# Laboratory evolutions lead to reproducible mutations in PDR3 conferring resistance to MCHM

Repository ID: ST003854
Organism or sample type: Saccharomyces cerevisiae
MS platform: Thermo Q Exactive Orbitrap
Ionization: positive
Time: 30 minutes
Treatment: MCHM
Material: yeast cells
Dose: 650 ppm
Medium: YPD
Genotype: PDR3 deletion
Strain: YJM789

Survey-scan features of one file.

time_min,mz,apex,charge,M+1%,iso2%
1.90,260.135,5.2e5,-,-,-
1.90,266.076,5.0e5,-,-,-
1.90,395.156,3.4e5,-,-,-
1.90,249.098,3.2e5,-,-,-
1.90,445.229,2.6e5,-,-,-
1.90,346.161,2.5e5,-,-,-
1.90,184.986,1.7e5,-,-,-
1.91,169.059,1.8e6,-,-,-
1.91,149.027,1.5e6,-,-,-
1.91,188.035,1.3e6,-,-,-
1.91,230.079,1.3e6,-,-,-
1.91,75.056,9.3e5,-,-,-
1.91,107.047,9.3e5,-,-,-
1.91,194.118,5.7e5,-,-,-
1.91,446.224,5.5e5,-,-,-
1.91,131.047,5.3e5,-,-,-
1.91,217.119,4.0e5,-,-,-
1.91,167.053,3.5e5,-,-,-
1.91,143.082,2.9e5,-,-,-
1.91,375.213,2.6e5,-,-,-
1.91,362.156,2.5e5,-,-,-
1.91,286.213,1.4e5,-,-,-
1.92,74.097,1.9e6,-,-,-
1.92,229.119,1.6e6,-,-,-
1.92,262.140,1.5e6,-,-,-
1.92,373.172,1.0e6,-,-,-
1.92,83.058,9.0e5,-,-,-
1.92,172.072,8.8e5,-,-,-
1.92,685.353,7.7e5,-,-,-
1.92,469.241,7.2e5,-,-,-
1.92,499.288,7.1e5,-,-,-
1.92,148.097,5.0e5,-,-,-
1.92,281.080,4.8e5,-,-,-
1.92,300.199,4.5e5,2,40,-
1.92,386.203,3.1e5,-,-,-
1.92,319.285,3.0e5,-,-,-
1.92,599.389,2.5e5,-,-,-
1.92,169.978,2.1e5,-,-,-
1.92,283.140,1.9e5,-,-,-
1.92,196.017,1.1e5,-,-,-
